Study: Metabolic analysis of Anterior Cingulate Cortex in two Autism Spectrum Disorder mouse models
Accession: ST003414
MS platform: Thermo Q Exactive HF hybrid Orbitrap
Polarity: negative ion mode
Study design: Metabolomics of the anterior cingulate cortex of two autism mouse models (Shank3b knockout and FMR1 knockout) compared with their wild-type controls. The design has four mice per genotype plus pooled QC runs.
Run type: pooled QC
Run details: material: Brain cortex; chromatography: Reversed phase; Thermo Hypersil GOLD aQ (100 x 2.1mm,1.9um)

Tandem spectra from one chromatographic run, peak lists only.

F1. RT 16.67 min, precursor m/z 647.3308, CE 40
647.333: 100
302.307: 97
186.132: 44
211.264: 43
339.034: 42

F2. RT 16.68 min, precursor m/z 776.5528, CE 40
255.234: 100
302.303: 77
253.219: 60
331.265: 56
78.959: 41
302.267: 41
716.519: 39
776.551: 32
436.480: 23
90.037: 22
550.503: 20
280.914: 19
123.027: 18

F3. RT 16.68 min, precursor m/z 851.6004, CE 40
302.296: 100
607.371: 70
341.247: 21
585.312: 21
78.959: 21
114.887: 20
716.598: 19
728.697: 18
249.313: 18
313.300: 17
103.051: 16

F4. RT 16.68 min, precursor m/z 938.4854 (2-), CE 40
938.497: 100
302.285: 81
140.735: 16

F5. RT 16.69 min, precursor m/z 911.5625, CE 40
302.291: 100
567.432: 31
145.061: 26
234.863: 25

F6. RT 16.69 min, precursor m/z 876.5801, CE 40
302.297: 100
706.042: 26
84.937: 25
160.136: 25
773.334: 24
670.156: 23
656.148: 22
73.920: 19
82.903: 19

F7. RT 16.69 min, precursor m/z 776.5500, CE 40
302.291: 100
255.234: 93
253.218: 67
331.264: 61
716.516: 46
776.555: 39
78.959: 39
702.537: 29
568.459: 27
767.368: 25
113.999: 25
629.693: 23
279.049: 23

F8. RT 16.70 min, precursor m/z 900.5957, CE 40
302.298: 100
570.879: 29
200.943: 24
128.860: 23

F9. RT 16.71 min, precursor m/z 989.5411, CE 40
501.091: 100
302.279: 51
727.305: 39
302.312: 36
745.321: 35
258.057: 27
152.806: 25

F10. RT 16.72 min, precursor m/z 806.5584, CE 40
255.234: 100
78.959: 74
253.217: 53
302.276: 41
565.965: 21
671.446: 21
424.064: 21
125.000: 20
654.750: 19
152.996: 19
358.907: 16

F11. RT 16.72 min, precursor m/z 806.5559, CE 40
255.233: 100
302.294: 69
78.959: 55
253.217: 53
125.001: 24
732.559: 20
671.465: 19
419.259: 16
679.663: 16
354.095: 14

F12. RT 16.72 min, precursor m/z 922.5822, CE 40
141.017: 100
302.312: 81
302.270: 74
153.926: 33

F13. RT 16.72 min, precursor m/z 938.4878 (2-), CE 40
995.073: 100
938.486: 43
951.554: 40
302.298: 31
255.234: 19
1760.139: 18
885.667: 16
241.557: 16
274.194: 16
161.105: 15
513.986: 14
129.649: 13

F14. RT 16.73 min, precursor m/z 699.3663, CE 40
699.361: 100
302.280: 62
281.249: 60
255.234: 38
395.178: 34
147.814: 29
302.315: 26
80.095: 25
62.912: 25
174.192: 25

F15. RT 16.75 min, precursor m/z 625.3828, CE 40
381.160: 100
363.150: 29
625.385: 22
302.303: 11
365.127: 7
302.269: 3
214.240: 3
614.353: 3
562.294: 3
235.153: 3

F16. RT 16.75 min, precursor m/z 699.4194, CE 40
302.282: 100
281.249: 37
677.443: 25
67.087: 23
473.159: 22
131.978: 22
531.984: 21
295.174: 20
239.026: 19
78.959: 19
352.058: 18
64.031: 18

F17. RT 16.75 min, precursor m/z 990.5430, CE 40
302.284: 100
270.251: 27
71.179: 23
68.711: 22
113.687: 22
87.616: 21

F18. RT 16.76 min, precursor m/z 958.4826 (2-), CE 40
302.288: 100
208.712: 43
896.970: 33
228.517: 31
430.253: 31
153.139: 30
322.071: 29
303.451: 28

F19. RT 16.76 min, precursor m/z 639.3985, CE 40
395.175: 100
302.304: 34
363.148: 33
639.400: 30
302.266: 18
265.858: 9
80.960: 8

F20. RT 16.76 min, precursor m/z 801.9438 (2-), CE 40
302.307: 100
281.248: 88
255.235: 65
1288.875: 45
208.981: 41
526.948: 40
393.741: 40
151.794: 39
506.122: 38
152.140: 37
579.532: 37
209.272: 37

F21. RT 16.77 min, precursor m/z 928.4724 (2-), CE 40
302.280: 100
312.070: 88
1137.737: 87
1404.026: 86
411.883: 85
396.576: 84
470.151: 79
1595.594: 78
1083.426: 73
307.574: 67
168.102: 66

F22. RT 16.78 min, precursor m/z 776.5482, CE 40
255.234: 100
302.276: 97
253.218: 41
716.531: 35
631.934: 34
78.960: 33
96.076: 27
586.714: 27
128.122: 25

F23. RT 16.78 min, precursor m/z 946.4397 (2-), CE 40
905.804: 100
906.051: 71
302.288: 50
1347.526: 38
290.087: 27
621.693: 21
151.437: 21
137.442: 20
791.539: 19
208.710: 19
1347.922: 18
137.183: 17

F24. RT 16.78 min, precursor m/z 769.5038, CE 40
303.234: 100
769.499: 70
302.304: 67
255.233: 54
78.959: 42
388.113: 19

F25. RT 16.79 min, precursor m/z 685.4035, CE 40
381.160: 100
302.302: 81
625.379: 60
363.147: 44
294.768: 33
212.943: 27

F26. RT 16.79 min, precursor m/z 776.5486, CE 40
302.292: 100
255.233: 95
253.218: 60
78.959: 37
269.250: 37
614.293: 34
529.792: 34
214.200: 32

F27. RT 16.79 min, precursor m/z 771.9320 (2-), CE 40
302.295: 100
281.251: 49
198.669: 23
166.447: 22
122.564: 20
119.142: 20

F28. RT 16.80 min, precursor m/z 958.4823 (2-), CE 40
302.278: 100
302.312: 72
1551.893: 63
928.952: 63
208.719: 58
1245.888: 52
623.859: 51
1123.903: 48
365.493: 45
160.810: 41

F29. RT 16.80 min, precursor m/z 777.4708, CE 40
255.233: 100
302.307: 81
78.959: 50
302.274: 42
310.925: 37
222.858: 35
116.015: 34
242.158: 33
215.766: 32

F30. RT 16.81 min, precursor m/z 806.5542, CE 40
302.286: 100
255.233: 86
253.219: 55
85.944: 49
323.380: 49
78.959: 46
610.402: 46
137.955: 42
70.062: 40

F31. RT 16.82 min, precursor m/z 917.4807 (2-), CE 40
917.480: 100
290.089: 27
1544.869: 16
1545.872: 13
154.051: 5
126.056: 4
302.281: 4
142.051: 3
138.056: 3
895.978: 3
581.190: 3
150.056: 2
168.066: 2
170.046: 2
1786.261: 2
529.769: 2
288.020: 2
1253.755: 1
172.942: 1
233.011: 1
281.851: 1
318.886: 1
131.807: 1

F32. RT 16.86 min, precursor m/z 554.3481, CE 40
302.290: 100
208.619: 41
310.656: 40
273.355: 39
63.163: 39
278.558: 38
181.342: 36
96.214: 35
75.486: 33
